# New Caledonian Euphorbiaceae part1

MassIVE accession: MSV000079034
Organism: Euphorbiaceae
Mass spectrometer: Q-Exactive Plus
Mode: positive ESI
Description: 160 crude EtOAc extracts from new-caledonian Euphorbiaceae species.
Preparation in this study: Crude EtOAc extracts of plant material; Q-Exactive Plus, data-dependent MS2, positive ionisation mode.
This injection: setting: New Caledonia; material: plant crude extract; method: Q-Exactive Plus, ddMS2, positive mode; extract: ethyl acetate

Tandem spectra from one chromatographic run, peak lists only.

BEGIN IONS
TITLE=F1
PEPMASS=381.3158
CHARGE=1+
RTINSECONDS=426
81.070 705
95.086 999
107.086 967
109.102 645
119.086 583
121.101 849
133.101 759
135.117 534
147.117 498
149.133 512
161.133 799
163.148 764
175.148 786
201.164 512
END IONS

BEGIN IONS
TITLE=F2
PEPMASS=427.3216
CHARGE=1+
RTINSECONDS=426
81.070 999
93.070 310
95.086 488
107.086 455
109.102 422
121.101 841
133.101 381
135.117 415
147.117 265
149.133 313
159.117 272
161.133 401
163.148 370
175.148 408
END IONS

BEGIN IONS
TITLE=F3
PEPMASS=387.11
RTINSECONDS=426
83.013 51
181.065 64
199.075 56
209.060 136
227.070 119
255.065 121
258.052 150
263.070 63
269.081 44
273.076 999
274.079 89
281.080 72
309.076 59
341.103 57
END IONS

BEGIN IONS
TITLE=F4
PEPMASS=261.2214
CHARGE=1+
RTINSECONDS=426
67.055 457
79.055 573
81.070 790
93.070 999
95.086 667
105.070 244
107.086 760
109.101 306
119.086 258
121.101 796
133.101 248
135.117 633
149.132 353
261.221 424
END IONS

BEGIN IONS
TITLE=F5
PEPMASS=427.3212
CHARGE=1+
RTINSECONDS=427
81.070 999
93.070 340
95.086 474
107.086 465
109.101 327
121.101 776
133.101 421
135.117 312
147.117 232
149.132 243
159.117 244
161.132 370
163.148 341
175.148 346
END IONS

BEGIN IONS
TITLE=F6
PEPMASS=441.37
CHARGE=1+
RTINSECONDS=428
69.071 372
81.070 746
95.086 999
107.086 719
109.101 795
119.086 398
121.101 760
123.117 510
133.101 470
135.117 564
147.117 501
149.133 454
175.148 351
189.164 358
END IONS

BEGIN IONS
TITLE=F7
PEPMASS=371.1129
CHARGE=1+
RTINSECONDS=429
107.049 704
123.044 189
167.070 923
217.049 999
219.080 199
237.091 175
247.075 486
265.086 705
266.091 162
293.081 633
299.091 158
307.096 189
311.091 314
339.086 164
END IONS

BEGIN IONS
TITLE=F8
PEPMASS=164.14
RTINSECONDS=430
72.938 200
90.948 85
107.086 23
113.964 737
114.966 18
115.943 16
123.044 15
131.974 212
133.954 20
164.143 999
END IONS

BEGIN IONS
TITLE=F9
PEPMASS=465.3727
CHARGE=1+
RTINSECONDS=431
81.070 670
95.086 999
107.086 885
109.101 780
119.085 566
121.101 840
123.117 510
133.101 707
135.117 565
145.101 579
147.117 666
159.117 654
201.163 582
215.179 501
END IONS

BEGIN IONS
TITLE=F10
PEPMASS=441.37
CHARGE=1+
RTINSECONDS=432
69.070 307
81.070 624
93.070 299
95.086 999
107.086 583
109.101 819
119.085 410
121.101 590
123.117 519
133.101 376
135.117 562
147.116 440
149.132 418
189.163 340
END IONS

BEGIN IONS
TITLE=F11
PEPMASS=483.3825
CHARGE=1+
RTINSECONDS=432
81.070 433
89.060 999
95.086 605
107.086 455
109.101 424
119.086 298
121.101 402
123.117 724
133.086 289
133.101 355
135.117 501
147.117 347
159.117 287
227.179 587
END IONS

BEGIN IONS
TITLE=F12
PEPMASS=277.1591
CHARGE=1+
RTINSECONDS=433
219.080 61
220.088 23
234.104 999
235.111 534
236.115 47
261.127 26
262.135 101
277.159 915
END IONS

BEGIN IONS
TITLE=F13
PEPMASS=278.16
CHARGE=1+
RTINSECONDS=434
81.070 22
219.080 77
220.086 38
234.104 999
235.109 787
236.115 198
261.127 26
262.135 102
263.139 44
278.162 430
END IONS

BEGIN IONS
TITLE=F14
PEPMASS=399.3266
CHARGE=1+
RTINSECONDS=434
81.070 480
93.070 213
95.086 999
107.086 363
109.102 397
119.086 152
121.101 384
133.101 252
135.117 481
147.117 265
149.133 447
161.133 181
191.143 183
191.179 488
END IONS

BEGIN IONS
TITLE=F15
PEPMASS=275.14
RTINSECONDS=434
95.086 5
107.086 5
217.102 10
234.104 9
257.133 6
260.120 117
261.123 14
275.143 999
END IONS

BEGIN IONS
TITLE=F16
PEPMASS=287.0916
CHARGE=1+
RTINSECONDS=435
157.065 36
181.065 58
199.075 86
209.060 42
226.062 45
227.070 999
228.074 98
235.895 27
241.086 41
255.065 220
256.071 37
269.081 37
272.068 121
287.091 75
END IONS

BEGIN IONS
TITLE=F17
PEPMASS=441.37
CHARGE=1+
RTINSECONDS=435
69.070 336
81.070 649
95.086 999
107.086 601
109.101 914
119.086 352
121.101 645
123.117 577
133.101 449
135.117 535
147.117 362
149.133 351
161.132 379
189.164 357
END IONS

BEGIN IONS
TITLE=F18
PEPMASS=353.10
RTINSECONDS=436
219.080 92
237.091 130
247.075 269
265.086 265
275.070 187
278.057 509
292.073 138
293.081 999
294.084 128
320.068 81
321.076 676
322.080 110
338.078 116
353.102 130
END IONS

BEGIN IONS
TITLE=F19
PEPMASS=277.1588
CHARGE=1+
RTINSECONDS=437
64.967 25
93.070 26
95.086 21
109.101 21
219.080 50
220.087 22
234.104 999
235.111 499
236.115 53
261.127 31
262.135 83
277.159 860
END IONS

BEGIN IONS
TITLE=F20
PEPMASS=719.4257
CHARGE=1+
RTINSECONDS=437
94.027 17
163.049 11
301.179 11
370.199 68
371.203 7
441.237 186
442.241 27
719.425 999
END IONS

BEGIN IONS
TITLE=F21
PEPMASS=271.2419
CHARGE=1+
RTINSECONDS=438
81.070 541
93.070 421
95.086 612
107.086 541
109.101 567
121.101 446
123.117 604
133.101 526
135.117 738
161.132 420
173.132 431
187.148 822
215.179 679
271.242 999
END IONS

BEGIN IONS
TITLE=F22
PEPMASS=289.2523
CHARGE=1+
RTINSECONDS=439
67.055 48
81.070 107
93.070 49
95.086 73
107.086 137
109.101 116
121.101 73
123.117 163
135.117 47
149.132 303
163.148 999
164.151 89
175.148 47
289.252 74
END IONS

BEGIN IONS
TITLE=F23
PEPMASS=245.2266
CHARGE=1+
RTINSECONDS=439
81.070 229
95.086 355
107.086 273
109.102 380
121.101 273
123.117 297
135.117 283
149.133 333
161.133 292
163.148 421
175.148 500
189.164 527
203.180 246
245.227 999
END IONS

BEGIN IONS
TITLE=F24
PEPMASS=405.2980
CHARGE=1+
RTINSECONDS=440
81.070 523
95.086 999
107.086 519
109.101 693
121.101 581
123.117 469
133.101 466
135.117 456
147.117 395
159.117 402
187.148 328
201.164 487
215.179 402
405.297 453
END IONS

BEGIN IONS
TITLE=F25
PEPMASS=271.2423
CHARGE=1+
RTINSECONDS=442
81.070 417
95.086 541
107.086 363
109.101 526
121.101 370
123.117 370
133.101 358
135.117 396
147.117 352
161.132 410
175.148 352
187.148 431
215.179 446
271.242 999
END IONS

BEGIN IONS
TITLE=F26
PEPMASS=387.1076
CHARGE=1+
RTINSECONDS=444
107.050 415
167.070 999
181.050 315
189.055 138
215.034 372
233.045 131
247.076 160
263.070 170
275.070 210
281.081 187
293.081 456
309.075 251
315.086 148
325.107 159
END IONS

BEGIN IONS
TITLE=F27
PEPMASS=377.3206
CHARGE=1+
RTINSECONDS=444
57.071 176
69.070 999
81.070 210
83.086 247
95.086 104
107.086 77
109.101 92
121.065 95
157.101 427
159.117 339
171.116 88
251.179 94
252.187 83
377.320 269
END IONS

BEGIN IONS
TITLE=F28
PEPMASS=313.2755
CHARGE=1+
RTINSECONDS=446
55.055 81
57.035 308
57.071 999
67.055 134
69.071 157
71.087 743
81.071 218
83.086 206
85.102 453
89.061 64
95.086 351
97.102 112
109.102 171
313.276 122
END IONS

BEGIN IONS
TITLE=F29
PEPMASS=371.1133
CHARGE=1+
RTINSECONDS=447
79.055 128
107.050 761
124.052 96
161.060 113
167.070 844
217.050 999
218.053 73
247.075 154
265.086 206
279.065 70
293.081 236
299.092 180
311.091 86
325.107 73
END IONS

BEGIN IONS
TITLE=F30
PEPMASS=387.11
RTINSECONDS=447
107.050 428
167.071 999
181.050 290
189.055 178
215.034 318
247.077 166
263.071 165
273.076 427
275.071 187
281.081 207
293.081 440
309.076 255
315.087 157
325.107 145
END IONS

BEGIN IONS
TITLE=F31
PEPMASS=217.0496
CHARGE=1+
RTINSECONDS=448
91.055 12
95.086 5
105.070 7
115.054 25
133.065 20
143.049 13
161.060 127
161.132 6
162.063 10
173.059 6
189.054 14
199.039 13
215.034 10
217.050 999
END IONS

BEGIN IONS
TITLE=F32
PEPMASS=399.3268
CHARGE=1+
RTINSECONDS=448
81.071 386
93.070 181
95.086 999
107.086 302
109.102 344
119.086 158
121.102 393
133.101 166
135.117 493
147.117 271
149.133 473
177.128 159
191.144 147
191.180 746
END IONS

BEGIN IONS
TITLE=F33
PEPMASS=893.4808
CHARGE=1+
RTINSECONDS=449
239.031 35
393.094 57
453.116 999
454.120 159
463.355 105
END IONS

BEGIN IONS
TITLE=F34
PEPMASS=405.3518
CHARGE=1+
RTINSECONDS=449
81.070 515
95.086 999
107.086 635
109.101 834
119.086 432
121.101 570
123.117 505
133.101 489
135.117 490
147.117 401
161.132 427
201.164 536
215.179 445
405.352 994
END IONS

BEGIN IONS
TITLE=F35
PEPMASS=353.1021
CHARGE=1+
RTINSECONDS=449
81.071 81
95.086 90
247.075 93
265.085 93
266.058 93
278.057 80
284.068 158
293.081 381
299.091 999
300.095 131
321.076 197
322.082 89
338.078 252
353.102 507
END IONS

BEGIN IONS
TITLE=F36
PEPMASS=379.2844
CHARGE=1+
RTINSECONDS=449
55.055 156
67.055 805
69.071 277
79.055 183
81.070 999
83.086 192
93.070 268
95.086 917
107.086 198
109.101 454
121.101 195
123.117 198
133.101 112
135.117 110
END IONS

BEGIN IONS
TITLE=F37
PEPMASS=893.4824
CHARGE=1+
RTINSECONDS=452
393.095 44
453.117 999
454.120 142
463.355 103
471.129 20
END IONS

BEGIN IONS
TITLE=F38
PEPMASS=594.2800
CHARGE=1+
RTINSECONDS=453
447.217 47
459.216 28
460.226 131
461.233 167
462.237 72
473.237 29
492.255 46
505.222 95
506.223 44
533.256 999
534.259 633
535.263 74
564.237 39
594.281 575
END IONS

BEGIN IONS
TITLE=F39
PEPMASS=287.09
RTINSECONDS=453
64.023 27
157.066 36
181.066 50
199.076 85
209.061 50
226.064 46
227.072 999
228.075 107
241.087 46
255.067 226
256.072 46
269.083 47
272.069 138
287.093 72
END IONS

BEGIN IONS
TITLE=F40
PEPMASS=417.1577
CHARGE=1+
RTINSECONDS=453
69.071 27
81.071 38
93.071 20
95.086 36
97.102 20
98.097 228
107.086 24
109.102 32
121.102 13
135.118 28
182.155 112
236.011 32
336.170 12
417.160 999
END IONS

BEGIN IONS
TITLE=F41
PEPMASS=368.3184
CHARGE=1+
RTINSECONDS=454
62.061 151
69.071 32
86.061 36
87.045 82
95.087 36
98.061 30
104.072 68
219.082 57
247.077 90
291.067 54
308.297 999
309.301 140
337.073 89
351.088 54
END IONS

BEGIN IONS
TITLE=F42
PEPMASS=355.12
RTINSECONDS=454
57.071 70
69.035 999
81.071 43
95.087 75
109.102 47
194.095 50
227.072 177
249.093 66
255.066 237
277.087 70
281.083 46
295.098 114
308.070 95
323.093 133
END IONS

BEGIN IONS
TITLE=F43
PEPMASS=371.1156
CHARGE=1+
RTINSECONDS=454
79.055 101
107.050 770
124.053 100
125.061 47
161.061 117
167.071 873
168.075 45
217.051 999
218.054 74
265.089 50
279.068 61
293.083 85
299.094 187
353.106 49
END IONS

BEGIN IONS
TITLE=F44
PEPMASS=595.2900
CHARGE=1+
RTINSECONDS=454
448.223 42
460.225 53
461.233 148
462.239 144
463.244 42
493.261 44
506.227 81
507.229 32
533.261 78
534.262 999
535.265 410
536.268 34
565.243 37
595.287 384
END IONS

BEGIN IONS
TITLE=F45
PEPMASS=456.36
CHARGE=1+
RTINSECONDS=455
81.071 517
93.071 326
95.087 458
107.087 400
109.102 439
121.102 999
133.102 484
135.118 370
147.118 469
159.118 296
161.133 386
175.149 397
177.165 327
201.165 277
END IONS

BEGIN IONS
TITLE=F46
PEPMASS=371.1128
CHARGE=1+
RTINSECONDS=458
64.080 57
79.055 171
107.050 862
124.052 142
143.049 57
167.070 999
168.074 58
181.050 58
217.050 783
265.087 72
292.073 68
293.080 119
299.092 252
321.076 68
END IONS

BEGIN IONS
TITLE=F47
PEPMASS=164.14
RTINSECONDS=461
72.938 180
81.070 23
90.948 72
93.070 18
95.086 21
99.948 16
107.086 52
113.964 707
114.966 17
121.101 18
131.974 180
154.990 15
164.143 999
END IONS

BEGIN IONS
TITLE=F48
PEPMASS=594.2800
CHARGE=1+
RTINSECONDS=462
433.239 23
447.215 25
460.225 102
461.232 138
462.237 57
477.267 23
492.253 28
505.217 41
506.221 22
533.256 999
534.259 629
535.261 63
594.280 227
END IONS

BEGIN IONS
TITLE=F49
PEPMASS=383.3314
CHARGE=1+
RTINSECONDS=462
81.070 389
95.086 999
107.086 488
109.102 879
121.101 656
123.117 454
135.117 605
147.117 326
149.133 693
161.133 282
163.148 314
191.179 333
205.195 327
383.331 318
END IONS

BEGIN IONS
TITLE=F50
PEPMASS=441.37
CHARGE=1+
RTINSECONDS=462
69.070 314
81.070 659
95.086 999
107.086 581
109.101 859
119.086 306
121.101 662
123.117 543
135.117 527
137.133 303
147.117 372
149.132 352
161.133 352
163.148 297
END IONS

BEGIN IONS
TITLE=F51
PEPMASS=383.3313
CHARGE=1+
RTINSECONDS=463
81.070 420
93.070 305
95.086 999
107.086 527
109.102 966
121.101 720
123.117 452
135.117 653
147.117 301
149.133 726
161.133 336
163.148 349
191.179 343
205.195 273
END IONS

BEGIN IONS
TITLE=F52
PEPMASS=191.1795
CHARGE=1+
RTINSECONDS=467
64.000 63
69.071 223
81.071 115
83.086 138
93.070 179
95.086 639
97.102 98
107.086 401
109.102 362
121.102 696
123.117 74
135.117 595
149.133 137
191.180 999
END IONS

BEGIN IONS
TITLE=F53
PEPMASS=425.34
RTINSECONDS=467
81.071 737
95.086 989
107.086 618
109.102 884
121.102 999
123.117 713
133.101 568
135.117 725
147.117 432
149.133 489
161.133 493
175.148 615
189.164 432
201.164 527
END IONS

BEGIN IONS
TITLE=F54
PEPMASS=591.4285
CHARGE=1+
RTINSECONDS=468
69.071 28
81.071 250
93.071 27
95.086 57
97.102 27
107.050 41
107.086 33
109.102 36
121.102 31
135.118 28
157.102 54
393.353 31
411.364 999
412.367 174
END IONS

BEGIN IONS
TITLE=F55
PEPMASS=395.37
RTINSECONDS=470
81.071 210
95.086 410
98.097 999
107.086 201
109.102 411
121.102 248
123.118 267
133.102 175
135.118 184
149.133 158
177.165 250
189.165 218
203.181 324
311.119 529
END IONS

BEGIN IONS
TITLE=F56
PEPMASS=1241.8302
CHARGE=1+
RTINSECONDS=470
95.086 999
107.086 627
109.102 974
121.102 724
123.118 748
135.118 606
149.133 447
161.133 397
163.040 559
163.149 482
189.165 494
203.181 550
405.354 542
423.365 391
END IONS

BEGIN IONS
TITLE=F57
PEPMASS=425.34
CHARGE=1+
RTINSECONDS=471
81.070 763
95.086 999
107.086 718
109.101 839
110.105 345
119.085 400
121.101 974
123.117 616
133.101 572
135.117 458
147.117 380
149.133 350
161.132 411
175.148 357
END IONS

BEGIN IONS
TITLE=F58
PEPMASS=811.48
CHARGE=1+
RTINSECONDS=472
81.071 161
93.034 147
95.086 198
109.102 180
110.037 170
111.045 308
125.061 264
153.055 999
289.051 204
293.082 173
295.098 267
325.109 190
327.124 675
371.115 242
END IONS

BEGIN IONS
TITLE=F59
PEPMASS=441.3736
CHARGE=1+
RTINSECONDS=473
63.998 397
69.071 369
81.070 692
93.070 368
95.086 999
107.086 739
109.101 925
121.101 573
123.117 674
135.117 561
147.117 395
149.132 445
163.148 379
189.164 420
END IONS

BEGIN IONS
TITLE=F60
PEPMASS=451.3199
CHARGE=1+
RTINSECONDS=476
55.055 53
57.071 39
71.050 273
71.086 27
81.071 29
83.050 414
89.060 34
95.086 33
98.985 999
101.061 92
151.016 90
169.027 36
199.038 934
200.041 40
END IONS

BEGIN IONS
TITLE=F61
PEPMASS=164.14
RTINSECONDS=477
72.938 171
90.948 58
99.949 14
107.086 36
113.964 642
114.966 15
115.944 15
117.034 13
131.975 161
135.045 33
136.048 18
137.096 20
145.029 16
164.144 999
END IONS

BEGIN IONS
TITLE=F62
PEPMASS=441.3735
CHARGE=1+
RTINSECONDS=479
57.071 437
69.071 621
81.071 999
83.086 461
95.086 835
97.102 356
107.086 561
109.102 680
121.102 613
123.117 377
135.117 515
149.133 368
161.133 344
163.148 431
END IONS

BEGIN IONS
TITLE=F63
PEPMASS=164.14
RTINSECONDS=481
72.938 142
81.071 11
90.948 46
99.949 12
107.086 35
113.964 519
115.943 13
121.102 14
122.072 16
131.975 116
135.044 17
135.104 13
154.991 11
164.144 999
END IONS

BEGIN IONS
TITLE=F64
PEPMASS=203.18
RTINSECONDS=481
69.071 78
81.071 263
93.070 148
95.086 635
105.070 198
107.086 434
109.102 379
119.086 213
121.102 167
133.101 249
147.117 599
161.133 194
175.149 98
203.180 999
END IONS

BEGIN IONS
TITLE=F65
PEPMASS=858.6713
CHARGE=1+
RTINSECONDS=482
60.045 999
69.034 89
81.034 106
81.071 140
85.029 120
95.086 151
97.029 100
102.056 122
109.029 166
127.040 153
187.061 85
262.254 93
280.265 460
298.275 286
END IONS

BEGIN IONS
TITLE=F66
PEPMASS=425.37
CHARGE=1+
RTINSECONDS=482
81.071 489
95.086 916
107.086 706
109.102 999
110.105 321
119.086 358
121.102 666
122.105 260
123.118 524
133.102 476
135.118 511
147.118 354
149.133 436
161.133 440
END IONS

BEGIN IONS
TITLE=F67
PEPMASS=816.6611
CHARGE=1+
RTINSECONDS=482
60.045 999
64.044 60
67.055 70
69.071 59
81.071 119
83.087 61
85.029 67
95.087 114
102.056 88
109.102 60
250.254 58
262.254 83
280.265 415
298.276 256
END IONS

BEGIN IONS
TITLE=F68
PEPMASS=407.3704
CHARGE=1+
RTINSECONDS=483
69.071 315
81.071 547
95.087 999
107.087 516
109.102 763
121.102 605
123.118 497
133.102 330
135.118 500
137.133 299
147.118 400
149.133 284
161.133 320
203.181 316
END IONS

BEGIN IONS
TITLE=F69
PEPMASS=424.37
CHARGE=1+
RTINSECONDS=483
81.071 362
95.087 764
107.087 599
109.102 999
119.087 337
121.102 599
123.118 474
133.102 499
135.118 470
147.118 336
149.134 398
161.134 383
175.149 287
193.160 280
END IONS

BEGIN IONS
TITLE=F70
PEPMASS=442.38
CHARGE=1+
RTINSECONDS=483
69.071 443
81.071 722
93.071 348
95.087 999
107.087 659
109.102 952
119.087 328
121.102 675
123.118 443
133.102 333
135.118 582
147.118 332
149.133 415
163.149 315
END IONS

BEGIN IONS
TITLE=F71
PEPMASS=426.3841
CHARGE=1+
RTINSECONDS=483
69.071 338
81.071 694
93.071 283
95.087 999
107.087 574
109.102 895
119.087 265
121.102 612
123.118 555
133.102 305
135.118 556
137.133 239
147.118 342
149.134 453
END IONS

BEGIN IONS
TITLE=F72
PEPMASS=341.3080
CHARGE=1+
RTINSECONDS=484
55.055 88
57.035 295
57.071 999
67.055 146
69.071 177
71.087 779
81.071 257
83.087 177
85.102 442
95.087 368
97.102 154
109.102 161
123.118 96
341.310 101
END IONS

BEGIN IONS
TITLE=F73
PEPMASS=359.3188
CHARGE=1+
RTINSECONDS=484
55.056 110
57.035 87
57.071 999
67.055 185
69.071 190
71.087 912
81.071 375
83.087 242
85.102 518
95.087 620
97.102 193
105.071 68
109.102 247
123.118 104
END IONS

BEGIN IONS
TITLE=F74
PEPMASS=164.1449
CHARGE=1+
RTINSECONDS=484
54.035 7
72.938 99
81.045 8
81.070 7
90.948 40
107.086 17
113.964 356
122.072 17
131.975 103
135.104 14
164.144 999
END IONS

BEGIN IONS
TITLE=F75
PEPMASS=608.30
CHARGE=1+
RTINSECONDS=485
447.216 35
459.218 36
460.226 129
461.233 202
462.237 84
473.235 39
474.240 30
505.221 44
519.229 30
547.272 999
548.275 646
549.277 75
575.266 40
608.296 380
END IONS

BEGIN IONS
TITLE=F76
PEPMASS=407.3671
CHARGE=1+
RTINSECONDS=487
81.070 527
95.086 999
107.086 556
109.101 890
121.101 672
123.117 565
135.117 547
137.132 370
147.117 417
149.132 351
161.132 397
189.163 395
203.179 422
407.367 336
END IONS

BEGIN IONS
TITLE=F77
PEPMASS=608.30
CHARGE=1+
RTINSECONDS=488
145.029 169
177.055 524
178.058 66
460.226 135
461.233 206
462.238 84
473.234 39
474.241 31
505.219 32
547.272 999
548.275 654
549.277 65
575.265 40
608.296 384
END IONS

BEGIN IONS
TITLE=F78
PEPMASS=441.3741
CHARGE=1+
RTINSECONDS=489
69.070 372
81.070 715
95.086 999
107.086 691
109.102 934
119.086 391
121.101 683
123.117 565
133.101 385
135.117 525
147.117 357
149.133 407
163.148 448
189.164 374
END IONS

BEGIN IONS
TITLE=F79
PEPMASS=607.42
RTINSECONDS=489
117.034 25
145.028 314
177.055 999
178.058 50
447.218 24
459.217 26
460.226 67
461.233 109
473.236 23
505.220 22
547.271 755
548.275 185
575.266 26
579.305 22
END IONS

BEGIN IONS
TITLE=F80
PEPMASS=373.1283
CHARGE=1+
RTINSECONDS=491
107.049 82
145.065 133
159.044 290
167.070 149
173.060 502
175.075 94
177.055 98
181.050 183
181.086 111
183.044 122
194.094 155
201.055 999
219.065 202
283.263 150
END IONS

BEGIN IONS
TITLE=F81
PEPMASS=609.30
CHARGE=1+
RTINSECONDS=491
177.054 43
434.243 26
460.221 39
461.229 103
462.236 143
463.240 37
474.237 30
488.253 23
547.272 68
548.274 999
549.276 376
550.279 28
576.266 24
609.297 92
END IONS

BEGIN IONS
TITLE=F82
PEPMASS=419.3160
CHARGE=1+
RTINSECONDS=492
93.070 183
95.086 41
105.070 50
107.086 375
109.101 56
119.086 38
121.065 108
123.044 39
133.101 500
135.117 185
161.096 509
162.099 38
179.107 999
180.110 71
END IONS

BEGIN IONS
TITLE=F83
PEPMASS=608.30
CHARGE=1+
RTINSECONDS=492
177.055 46
433.240 36
459.214 24
460.225 107
461.233 181
462.238 78
473.236 27
487.251 28
547.272 999
548.275 654
549.278 70
575.265 25
579.304 24
608.296 155
END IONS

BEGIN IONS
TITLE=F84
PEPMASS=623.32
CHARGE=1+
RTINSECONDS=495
460.223 67
461.231 126
462.238 168
463.241 42
474.240 56
488.255 34
534.256 128
535.260 43
561.291 70
562.292 999
563.294 390
594.278 100
595.281 41
623.315 191
END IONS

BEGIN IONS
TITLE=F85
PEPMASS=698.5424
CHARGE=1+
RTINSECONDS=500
81.070 44
89.060 155
95.086 45
109.102 34
121.101 21
133.086 48
311.295 999
312.298 115
END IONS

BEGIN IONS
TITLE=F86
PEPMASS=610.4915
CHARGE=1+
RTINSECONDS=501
89.060 101
133.086 32
311.295 999
312.299 106
END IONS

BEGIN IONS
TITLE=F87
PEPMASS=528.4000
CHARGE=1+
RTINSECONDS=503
81.071 11
83.086 12
89.061 11
95.086 7
97.102 24
107.086 9
125.096 22
243.121 24
528.397 999
END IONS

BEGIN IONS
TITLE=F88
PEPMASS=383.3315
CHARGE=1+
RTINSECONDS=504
81.070 613
95.086 999
107.086 582
109.101 718
121.101 769
123.117 351
133.101 640
135.117 463
147.117 369
149.133 465
161.132 501
163.148 679
175.148 359
201.164 363
END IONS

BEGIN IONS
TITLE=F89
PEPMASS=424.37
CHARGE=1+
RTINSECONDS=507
81.071 543
95.087 969
107.087 747
109.102 999
119.086 379
121.102 721
123.118 485
133.102 595
135.118 551
147.118 465
149.133 490
161.133 525
175.149 337
203.181 334
END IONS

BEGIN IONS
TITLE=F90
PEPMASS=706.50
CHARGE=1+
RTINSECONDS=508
64.018 160
64.021 45
81.071 90
95.087 90
109.103 60
121.102 54
135.119 53
393.230 78
589.451 183
590.455 124
645.478 271
646.483 193
647.482 53
706.502 999
END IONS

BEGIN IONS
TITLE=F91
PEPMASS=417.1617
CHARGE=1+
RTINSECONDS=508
69.071 10
71.087 11
81.072 16
95.087 21
98.098 249
109.103 10
151.077 22
153.057 27
182.156 111
236.013 35
311.298 56
336.173 19
400.134 12
417.161 999
END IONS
